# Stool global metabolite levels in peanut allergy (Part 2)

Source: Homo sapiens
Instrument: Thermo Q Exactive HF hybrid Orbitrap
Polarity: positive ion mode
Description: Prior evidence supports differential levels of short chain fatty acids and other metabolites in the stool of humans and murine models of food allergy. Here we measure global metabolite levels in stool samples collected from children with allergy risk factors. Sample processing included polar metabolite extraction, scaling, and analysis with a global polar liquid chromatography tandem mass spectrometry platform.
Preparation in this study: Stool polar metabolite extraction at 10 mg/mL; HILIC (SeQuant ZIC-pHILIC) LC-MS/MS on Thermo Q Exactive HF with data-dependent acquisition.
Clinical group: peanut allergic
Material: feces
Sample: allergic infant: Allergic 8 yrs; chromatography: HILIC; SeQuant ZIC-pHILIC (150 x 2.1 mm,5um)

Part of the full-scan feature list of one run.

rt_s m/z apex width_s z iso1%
9 354.2841 2.3e5 16 - -
9 224.1861 1.8e5 6 - -
9 168.1234 1.7e5 8 - -
11 151.0969 1.9e5 9 - -
14 123.0558 2.5e5 17 - -
14 128.0712 1.4e5 29 1 6
23 354.2862 1.3e5 10 - -
34 130.0867 1.5e5 25 - -
35 234.0775 1.4e5 22 - -
58 166.1442 1.7e5 66 1 5
62 86.0971 1.4e5 7 - -
71 86.0971 1.5e5 8 - -
77 86.0971 1.6e5 11 - -
83 145.1339 1.6e5 30 - -
84 112.0875 1.2e5 94 - -
87 149.1175 5.7e5 118 - -
87 180.1597 2.6e5 132 1 3
87 81.0535 2.1e5 160 - -
88 86.0971 1.4e5 24 - -
91 163.1331 7.2e5 152 - -
91 152.1284 4.7e5 124 - -
110 145.1339 1.3e5 40 - -
122 171.1130 6.2e5 152 - -
122 338.3411 1.7e5 47 - -
123 86.0971 1.5e5 16 - -
123 112.0874 1.1e5 58 - -
124 168.9463 6.6e5 137 - -
141 86.0971 1.2e5 7 1 4
144 146.9805 6.2e5 149 - -
145 139.0181 4.7e5 141 1 2
155 234.0776 3.9e5 11 1 4
166 101.0604 1.7e5 16 - -
168 338.3428 2.7e5 18 1 23
168 297.2780 1.3e5 15 - -
169 338.3409 2.6e5 16 1 24
169 386.3486 1.8e5 17 - -
169 413.3802 1.8e5 16 1 21
169 297.2800 1.6e5 13 - -
169 332.3165 1.2e5 14 - -
171 314.2696 6.8e5 13 1 12
171 277.2166 3.7e5 18 - -
171 300.2612 2.9e5 16 1 10
171 281.2479 2.2e5 18 1 17
171 413.3766 1.4e5 15 1 26
171 553.3784 1.3e5 15 1 36
173 225.1851 1.8e5 15 - -
173 309.2059 1.7e5 24 - -
173 271.2268 1.7e5 17 - -
174 393.2867 5.9e5 13 1 15
174 288.2539 2.4e5 11 - -
174 284.2945 2.0e5 11 1 16
174 552.3602 1.9e5 16 - -
174 280.2362 1.6e5 19 - -
174 300.2897 1.4e5 16 - -
174 524.3988 1.3e5 31 - -
174 276.2182 1.3e5 21 - -
174 491.3721 1.3e5 19 - -
174 480.3720 1.2e5 17 - -
174 286.2376 1.2e5 17 - -
174 528.4243 1.1e5 17 - -
176 251.2009 3.9e5 25 1 13
176 547.3287 2.2e5 17 1 39
176 313.2385 2.1e5 22 - -
176 293.2115 2.1e5 16 - -
176 330.2632 2.0e5 17 - -
176 367.2858 1.8e5 14 - -
176 526.4131 1.7e5 15 1 31
176 300.2910 1.6e5 9 - -
176 276.2168 1.4e5 11 - -
176 491.3761 1.3e5 32 - -
176 465.3607 1.3e5 20 - -
176 329.0063 1.1e5 19 - -
177 177.0551 4.8e5 12 - -
177 272.2015 2.2e5 17 - -
177 330.2650 2.1e5 17 - -
177 498.3774 2.0e5 22 - -
177 149.0238 2.0e5 17 - -
177 500.3930 1.9e5 16 1 35
177 367.2836 1.6e5 19 - -
177 328.2480 1.3e5 22 - -
177 463.3400 1.3e5 24 - -
177 267.1241 1.2e5 14 - -
177 105.0705 1.1e5 20 - -
179 331.2167 2.4e5 17 1 22
179 498.3818 2.1e5 26 - -
179 673.3077 1.9e5 20 - -
179 313.2367 1.7e5 31 - -
179 500.3981 1.7e5 17 - -
179 463.3448 1.6e5 27 - -
179 363.2639 1.3e5 16 - -
179 267.1225 1.3e5 15 - -
181 471.3485 1.2e5 14 - -
182 232.1701 5.8e5 13 1 15
182 239.1645 5.1e5 26 1 13
182 221.1540 4.7e5 26 - -
182 371.3166 2.8e5 11 - -
182 215.1582 2.1e5 13 - -
182 317.1489 1.7e5 18 - -
182 210.1354 1.5e5 9 - -
182 317.2678 1.5e5 15 - -
182 311.2231 1.4e5 21 - -
182 315.2527 1.4e5 16 - -
182 225.1858 1.2e5 9 - -
182 565.3432 1.2e5 9 - -
184 288.1058 3.1e5 19 - -
184 316.2118 2.9e5 6 - -
184 116.0534 2.5e5 13 - -
184 243.1832 2.2e5 19 2 23
184 249.1851 2.0e5 38 - -
184 269.2111 1.8e5 29 - -
184 317.2700 1.8e5 14 - -
184 143.1071 1.7e5 39 - -
184 194.1405 1.6e5 9 - -
184 256.1694 1.5e5 11 - -
184 512.9899 1.5e5 7 - -
184 301.1838 1.4e5 11 - -
184 169.1228 1.3e5 22 - -
184 420.2875 1.2e5 14 - -
184 437.3246 1.1e5 17 - -
185 206.0672 5.0e5 12 - -
185 423.3221 3.1e5 18 1 31
185 507.3715 2.3e5 21 1 27
185 293.2117 2.2e5 25 - -
185 331.2183 1.9e5 13 - -
185 527.6647 1.9e5 22 - -
185 317.1510 1.8e5 14 - -
185 421.3086 1.6e5 13 - -
185 218.0670 1.6e5 12 - -
185 277.2173 1.5e5 11 - -
185 421.3050 1.4e5 24 - -
185 477.3237 1.4e5 33 - -
185 347.2344 1.4e5 11 - -
185 211.1332 1.3e5 19 - -
185 565.3370 1.2e5 17 - -
185 259.1804 1.1e5 14 - -
185 461.3290 1.1e5 33 - -
185 472.3615 1.1e5 24 - -
186 423.3237 2.7e5 11 1 36
186 557.0097 1.9e5 13 - -
186 489.3572 1.7e5 26 - -
186 267.1957 1.7e5 29 - -
186 457.2830 1.3e5 11 - -
186 347.2324 1.3e5 14 - -
186 435.3096 1.2e5 22 - -
186 333.1813 1.1e5 9 - -
188 422.2433 3.4e5 15 - -
188 321.1819 3.1e5 15 - -
188 782.4771 2.3e5 25 - -
188 470.3465 2.3e5 20 - -
188 496.3655 2.0e5 26 - -
188 521.3499 1.8e5 29 - -
188 487.3428 1.7e5 15 - -
188 447.3129 1.7e5 15 - -
188 471.3513 1.6e5 15 - -
188 586.3597 1.6e5 22 3 70
188 195.1384 1.6e5 31 - -
188 472.3671 1.4e5 17 - -
188 457.2792 1.4e5 16 - -
188 259.1447 1.4e5 27 - -
188 509.3877 1.4e5 24 - -
188 435.3126 1.3e5 14 - -
188 224.1730 1.3e5 29 - -
188 88.0222 1.2e5 10 - -
188 109.1017 1.2e5 29 - -
188 445.2925 1.2e5 17 2 64
188 527.3980 1.2e5 18 - -
188 351.2277 1.1e5 8 - -
190 321.1806 3.7e5 17 - -
190 203.1217 3.2e5 11 - -
190 443.2753 2.8e5 22 2 73
190 465.2850 2.6e5 11 - -
190 444.3344 2.4e5 25 1 44
190 499.3638 2.2e5 13 - -
190 251.1285 2.2e5 10 - -
190 470.3507 2.2e5 21 - -
190 525.3762 2.2e5 18 - -
190 542.4088 2.1e5 16 1 29
190 196.0972 2.0e5 16 - -
190 409.2928 1.9e5 16 - -
190 503.3396 1.8e5 21 - -
190 163.1121 1.8e5 12 - -
190 258.1491 1.8e5 18 - -
190 202.1229 1.7e5 15 - -
190 243.1276 1.7e5 13 - -
190 804.9896 1.6e5 11 - -
190 219.1382 1.6e5 22 - -
190 207.1593 1.5e5 8 - -
190 494.3510 1.5e5 18 - -
190 477.3193 1.5e5 16 - -
190 485.3261 1.4e5 16 - -
190 583.2546 1.3e5 12 - -
190 293.1873 1.3e5 11 - -
190 466.3177 1.3e5 21 - -
190 335.2218 1.2e5 35 - -
190 538.3781 1.2e5 18 - -
190 554.3730 1.1e5 20 - -
190 570.3636 1.1e5 14 - -
192 672.4085 6.9e5 23 2 76
192 379.2496 5.7e5 19 2 26
192 178.0357 4.9e5 10 - -
